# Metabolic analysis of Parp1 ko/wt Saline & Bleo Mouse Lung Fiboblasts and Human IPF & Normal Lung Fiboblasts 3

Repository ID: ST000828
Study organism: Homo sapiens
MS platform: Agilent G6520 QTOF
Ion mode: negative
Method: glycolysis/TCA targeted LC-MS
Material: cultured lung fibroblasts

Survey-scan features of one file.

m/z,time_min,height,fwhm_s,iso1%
262.061,29.46,6.7e2,11,-
152.934,29.46,6.4e2,28,-
1177.238,29.46,6.4e2,58,-
989.011,29.46,6.3e2,32,-
303.230,29.46,5.7e2,28,-
351.218,29.48,7.2e2,28,-
724.986,29.48,6.2e2,9,-
195.027,29.48,6.2e2,8,-
116.970,29.50,1.1e3,8,-
121.034,29.50,9.4e2,13,-
325.186,29.50,8.7e2,30,-
723.981,29.50,6.2e2,63,-
435.076,29.51,6.8e2,9,-
143.107,29.53,1.4e3,55,-
1034.989,29.53,1.0e3,281,-
994.029,29.53,6.5e2,21,-
192.955,29.53,5.9e2,6,-
724.489,29.55,8.2e2,18,-
339.029,29.55,6.5e2,38,-
150.936,29.55,6.1e2,24,-
271.157,29.56,8.3e2,21,-
173.959,29.56,7.1e2,7,-
129.091,29.58,8.8e2,76,-
250.038,29.58,6.3e2,52,-
263.052,29.60,1.2e3,25,-
271.087,29.60,6.8e2,21,-
417.072,29.63,8.1e2,23,-
330.922,29.63,6.7e2,12,-
223.020,29.65,9.8e2,91,-
199.168,29.65,7.9e2,64,-
723.490,29.65,7.3e2,97,-
423.088,29.65,6.9e2,34,-
173.956,29.66,7.8e2,56,-
725.512,29.66,7.4e2,20,-
257.924,29.66,6.1e2,20,-
248.044,29.68,1.4e3,7,-
253.216,29.70,1.3e3,51,-
312.906,29.70,6.7e2,24,-
284.266,29.73,1.3e3,70,-
309.171,29.75,6.5e2,23,-
1010.029,29.75,5.7e2,12,-
130.086,29.78,8.1e2,16,-
728.994,29.80,1.5e3,87,-
151.052,29.80,1.5e3,12,-
305.019,29.80,1.2e3,7,-
303.234,29.80,9.2e2,12,-
262.064,29.80,8.8e2,11,-
796.020,29.80,8.3e2,88,-
828.985,29.80,7.7e2,10,-
725.519,29.80,7.2e2,10,-
234.919,29.80,6.6e2,15,-
1092.134,29.80,6.4e2,7,-
387.019,29.80,6.1e2,16,-
294.180,29.80,5.9e2,4,-
481.964,29.80,5.8e2,26,-
469.014,29.80,5.8e2,8,-
339.023,29.80,5.8e2,5,-
171.137,29.81,1.5e3,12,-
978.976,29.81,1.0e3,66,-
208.068,29.81,9.3e2,7,-
357.930,29.81,8.5e2,10,-
603.957,29.81,7.7e2,91,-
999.015,29.81,7.0e2,43,-
174.987,29.81,6.2e2,9,-
177.040,29.83,7.3e2,21,-
303.228,29.83,7.1e2,8,-
262.058,29.83,5.8e2,7,-
257.239,29.85,7.1e2,26,-
1008.006,29.86,9.7e2,20,-
316.062,29.86,6.4e2,38,-
265.146,29.88,9.4e2,38,-
325.182,29.90,1.0e3,40,-
305.017,29.90,8.5e2,4,-
142.019,29.90,6.4e2,15,-
725.502,29.91,8.2e2,9,-
312.171,29.91,8.1e2,19,-
330.916,29.93,1.0e3,37,-
608.098,29.93,6.2e2,30,-
136.891,29.95,9.7e2,77,-
279.229,29.96,6.1e2,19,-
330.922,30.00,8.5e2,8,-
227.200,30.01,1.5e3,40,-
176.046,30.03,1.6e3,4,-
281.247,30.05,1.5e3,42,-
174.987,30.05,7.5e2,20,-
341.000,30.05,6.2e2,10,-
129.090,30.06,7.4e2,40,-
171.101,30.06,6.5e2,10,-
785.974,30.08,1.3e3,12,-
325.183,30.08,9.5e2,8,-
209.068,30.08,6.5e2,29,-
312.907,30.10,7.9e2,21,-
723.485,30.10,7.0e2,14,-
417.072,30.10,6.5e2,22,-
299.002,30.11,9.1e2,86,-
1007.999,30.16,1.1e3,58,-
968.999,30.16,8.4e2,105,-
288.908,30.16,7.6e2,8,-
935.961,30.16,6.3e2,13,-
267.233,30.16,5.7e2,9,-
380.992,30.18,6.9e2,13,-
151.053,30.20,1.6e3,6,-
387.018,30.20,9.6e2,9,-
269.245,30.20,9.1e2,18,-
994.033,30.20,6.9e2,42,-
960.981,30.20,6.0e2,14,-
177.038,30.23,7.9e2,20,-
345.088,30.23,7.6e2,22,-
265.145,30.23,7.4e2,8,-
176.989,30.25,9.4e2,26,-
199.170,30.25,7.9e2,50,-
417.067,30.25,6.0e2,10,-
171.101,30.26,7.8e2,8,-
724.488,30.28,9.4e2,47,-
325.018,30.28,8.8e2,32,-
339.034,30.28,6.6e2,16,-
357.931,30.30,5.9e2,23,-
312.169,30.31,5.8e2,32,-
263.053,30.33,1.3e3,61,-
330.917,30.35,9.3e2,29,-
725.510,30.35,8.3e2,39,-
150.935,30.35,7.7e2,27,-
271.085,30.35,7.4e2,32,-
181.006,30.40,5.9e2,24,-
423.091,30.41,5.9e2,18,-
276.049,30.43,6.0e2,26,-
174.990,30.45,8.8e2,8,-
312.911,30.45,6.9e2,7,-
269.245,30.46,7.6e2,16,-
312.905,30.46,7.4e2,45,-
423.094,30.46,6.3e2,45,-
686.606,30.48,6.5e2,5,-
258.920,30.50,1.3e3,96,-
299.002,30.50,6.7e2,7,-
171.102,30.50,6.7e2,9,-
339.030,30.50,5.8e2,25,-
325.181,30.51,9.0e2,34,-
723.488,30.53,8.0e2,33,-
173.959,30.53,7.9e2,11,-
724.983,30.53,7.9e2,30,-
209.934,30.53,7.6e2,9,-
288.912,30.55,6.8e2,12,-
152.934,30.56,6.9e2,66,-
723.977,30.56,6.2e2,53,-
250.977,30.56,6.2e2,15,-
698.626,30.56,5.9e2,8,-
271.160,30.58,6.1e2,13,-
715.971,30.60,1.2e3,13,-
897.017,30.60,1.1e3,8,-
347.009,30.60,7.8e2,13,-
262.062,30.60,7.6e2,26,-
994.024,30.60,7.5e2,24,-
1010.017,30.60,6.9e2,11,-
710.966,30.60,6.8e2,7,-
909.994,30.60,5.9e2,7,-
152.930,30.60,5.8e2,8,-
978.976,30.61,1.4e3,24,-
253.216,30.61,1.4e3,96,24
935.964,30.61,1.2e3,6,-
1046.005,30.61,1.2e3,8,-
305.248,30.61,1.2e3,7,-
176.987,30.61,1.1e3,52,-
387.020,30.61,1.0e3,38,-
347.012,30.61,9.5e2,8,-
603.957,30.61,9.0e2,47,-
968.991,30.61,8.7e2,8,-
469.016,30.61,8.6e2,8,-
975.999,30.61,8.4e2,5,-
303.231,30.61,8.1e2,17,-
882.021,30.61,8.1e2,8,-
727.538,30.61,7.7e2,23,-
858.973,30.61,7.4e2,40,-
1092.136,30.61,7.2e2,14,-
469.944,30.61,6.7e2,36,-
1090.032,30.61,6.4e2,7,-
242.175,30.61,6.4e2,7,-
989.009,30.61,6.2e2,10,-
427.012,30.61,6.0e2,5,-
339.024,30.61,5.9e2,6,-
962.991,30.61,5.8e2,18,-
121.032,30.63,1.2e3,35,-
357.929,30.63,9.6e2,14,-
225.078,30.63,7.3e2,23,-
481.963,30.63,6.4e2,13,-
211.066,30.65,6.0e2,7,-
736.486,30.65,5.8e2,7,-
209.931,30.65,5.7e2,17,-
288.907,30.66,7.6e2,34,-
257.239,30.66,6.2e2,31,-
417.070,30.68,7.3e2,15,-
209.068,30.68,6.9e2,34,-
112.985,30.68,5.9e2,23,-
174.989,30.70,1.0e3,22,-
603.962,30.70,7.0e2,7,-
174.956,30.70,6.7e2,5,-
142.020,30.70,5.8e2,18,-
130.088,30.71,6.2e2,4,-
305.020,30.76,1.3e3,23,-
177.038,30.76,1.1e3,17,-
271.156,30.76,7.0e2,17,-
985.002,30.76,6.1e2,7,-
208.071,30.78,1.4e3,111,-
725.511,30.78,9.1e2,26,-
262.060,30.78,7.3e2,8,-
709.942,30.78,6.9e2,85,-
711.964,30.78,6.1e2,37,-
698.616,30.80,7.4e2,28,-
171.099,30.80,6.0e2,8,-
274.051,30.81,1.2e3,183,-
130.087,30.81,8.0e2,32,-
174.952,30.85,6.8e2,11,-
113.021,30.85,6.6e2,16,-
685.606,30.86,6.1e2,74,-
116.071,30.88,7.0e2,24,-
201.039,30.88,6.6e2,11,-
984.983,30.88,6.4e2,6,-
176.991,30.90,8.8e2,9,-
757.979,30.90,7.5e2,34,-
828.985,30.90,7.1e2,21,-
345.009,30.90,6.3e2,13,-
357.930,30.91,1.0e3,31,-
481.963,30.91,9.8e2,4,-
884.007,30.91,7.6e2,108,-
262.061,30.91,6.9e2,15,-
960.980,30.91,6.3e2,9,-
192.066,30.91,6.3e2,4,-
325.017,30.95,9.4e2,23,-
686.602,30.95,6.7e2,16,-
187.095,30.95,5.7e2,20,-
724.493,30.96,1.0e3,20,-
1080.014,30.96,6.0e2,48,-
181.000,30.96,5.8e2,18,-
339.024,30.98,8.0e2,18,-
185.150,30.98,6.4e2,12,-
279.234,30.98,6.0e2,9,-
263.051,31.00,1.4e3,21,-
693.970,31.01,1.2e3,64,-
152.937,31.01,7.4e2,11,-
866.998,31.01,6.2e2,14,-
305.019,31.03,1.1e3,51,-
1007.993,31.03,1.1e3,17,-
347.009,31.03,8.7e2,22,-
223.020,31.03,7.5e2,23,-
593.976,31.03,6.2e2,43,-
113.019,31.05,6.4e2,14,-
685.614,31.06,6.6e2,12,-
209.069,31.06,6.5e2,6,-
423.085,31.06,5.8e2,13,-
158.082,31.08,5.8e2,7,-
199.170,31.10,1.0e3,10,-
209.066,31.10,7.2e2,9,-
150.934,31.11,9.9e2,39,-
345.085,31.11,6.7e2,39,-
279.232,31.13,6.9e2,26,-
325.183,31.13,6.0e2,21,-
211.061,31.15,6.5e2,18,-
724.981,31.16,7.6e2,5,-
174.952,31.16,7.0e2,9,-
194.906,31.18,1.6e3,161,-
208.072,31.18,1.5e3,102,-
92.927,31.18,6.0e2,29,-
330.916,31.20,1.1e3,17,-
173.957,31.21,6.0e2,54,-
339.025,31.21,5.8e2,11,-
263.054,31.23,1.1e3,6,-
481.964,31.25,7.3e2,34,-
725.515,31.26,7.4e2,10,-
174.993,31.26,7.4e2,8,-
969.001,31.28,6.7e2,16,-
325.017,31.31,7.4e2,7,-
828.988,31.31,7.1e2,58,-
726.524,31.31,5.8e2,28,-
281.247,31.33,1.6e3,83,-
151.054,31.33,1.1e3,36,-
1008.000,31.33,1.1e3,108,-
305.247,31.33,8.1e2,20,-
152.931,31.33,7.8e2,13,-
724.982,31.33,7.7e2,13,-
603.954,31.33,7.5e2,8,-
469.944,31.33,5.9e2,9,-
223.022,31.35,5.9e2,9,-
195.034,31.36,7.6e2,5,-
209.069,31.36,7.0e2,18,-
130.085,31.36,5.7e2,6,-
176.990,31.38,1.1e3,21,-
724.485,31.40,8.0e2,54,-
265.147,31.40,7.5e2,14,-
250.039,31.40,5.9e2,21,-
711.479,31.40,5.8e2,25,-
725.501,31.41,7.2e2,5,-
340.995,31.41,7.2e2,20,-
387.016,31.41,6.7e2,21,-
199.167,31.41,6.5e2,8,-
234.924,31.43,7.2e2,13,-
339.030,31.43,7.0e2,10,-
423.089,31.43,6.1e2,35,-
136.891,31.45,1.2e3,137,-
271.156,31.45,7.3e2,58,-
345.090,31.45,5.8e2,23,-
293.180,31.46,7.8e2,11,-
211.065,31.46,7.6e2,11,-
685.608,31.46,6.2e2,84,-
121.033,31.48,1.0e3,49,-
116.073,31.48,7.1e2,16,-
223.019,31.48,6.8e2,14,-
312.908,31.48,6.0e2,16,-
299.001,31.50,9.2e2,52,-
174.991,31.50,8.3e2,8,-
984.988,31.50,6.3e2,9,-
603.958,31.51,1.0e3,57,-
994.027,31.51,7.9e2,70,-
152.934,31.51,6.9e2,36,-
325.184,31.56,6.4e2,27,-
262.059,31.56,6.4e2,11,-
286.103,31.56,5.9e2,10,-
305.244,31.58,7.9e2,17,-
174.989,31.61,7.2e2,9,-
209.935,31.61,5.9e2,32,-
339.025,31.63,6.5e2,9,-
858.974,31.63,6.4e2,62,-
417.073,31.65,8.0e2,28,-
682.583,31.65,6.1e2,23,-
723.980,31.65,5.9e2,19,-
325.017,31.66,8.7e2,14,-
299.005,31.70,6.0e2,7,-
299.000,31.71,1.1e3,25,-
248.042,31.73,1.6e3,135,-
227.202,31.73,1.5e3,4,-
176.988,31.73,1.1e3,20,-
725.511,31.73,9.3e2,48,51
435.082,31.73,8.9e2,126,-
265.148,31.75,8.4e2,14,-
884.005,31.75,8.2e2,20,-
201.039,31.75,5.9e2,6,-
725.992,31.76,6.0e2,36,-
136.935,31.76,5.8e2,22,-
1036.058,31.78,5.8e2,7,-
715.969,31.80,9.6e2,19,-
330.920,31.80,7.5e2,8,-
1005.008,31.80,7.2e2,141,-
197.807,31.80,6.7e2,11,-
339.031,31.81,8.5e2,44,-
312.906,31.81,7.5e2,28,-
723.488,31.81,6.8e2,21,89
985.002,31.81,5.7e2,14,-
999.014,31.83,1.1e3,41,-
150.935,31.83,8.4e2,13,-
387.013,31.83,7.2e2,9,-
593.980,31.83,5.9e2,14,-
469.944,31.83,5.9e2,17,-
684.603,31.85,1.2e3,128,-
357.931,31.85,9.5e2,17,-
1177.239,31.85,7.0e2,58,-
1010.021,31.85,6.0e2,79,-
174.954,31.85,5.9e2,17,-
142.020,31.85,5.9e2,40,-
897.019,31.86,1.0e3,54,-
269.246,31.86,8.6e2,65,-
174.989,31.86,8.6e2,7,-
968.997,31.86,6.5e2,32,-
305.247,31.86,6.1e2,19,-
194.909,31.88,1.2e3,9,-
725.500,31.88,7.8e2,10,-
345.083,31.88,7.1e2,21,-
311.169,31.90,1.4e3,19,-
130.086,31.90,8.6e2,24,-
113.021,31.90,8.4e2,17,-
262.062,31.90,6.5e2,18,-
303.233,31.91,6.7e2,7,-
177.035,31.93,7.4e2,8,-
345.006,31.95,6.8e2,12,-
274.049,31.96,1.0e3,19,-
129.091,31.96,9.8e2,29,-
325.015,31.98,6.5e2,7,-
227.201,32.00,1.4e3,15,-
286.100,32.00,6.9e2,8,-
151.047,32.00,6.0e2,6,-
242.175,32.00,6.0e2,10,-
796.026,32.01,8.8e2,11,-
136.936,32.01,7.0e2,15,-
1007.988,32.03,9.3e2,11,-
211.063,32.03,5.9e2,6,-
723.479,32.06,7.9e2,14,-
345.089,32.06,6.2e2,7,-
265.147,32.06,6.0e2,45,-
258.917,32.10,1.1e3,12,-
174.955,32.11,7.4e2,19,-
968.991,32.11,5.8e2,5,-
312.904,32.13,7.6e2,18,-
187.095,32.15,5.9e2,7,-
151.051,32.16,9.9e2,21,-
994.015,32.16,7.5e2,9,-
593.974,32.16,5.7e2,18,-
417.072,32.18,8.8e2,35,-
724.985,32.18,6.9e2,50,57
325.013,32.18,6.4e2,9,-
225.079,32.18,6.2e2,24,-
199.167,32.18,6.2e2,21,-
263.052,32.20,1.3e3,68,-
299.001,32.20,8.3e2,9,-
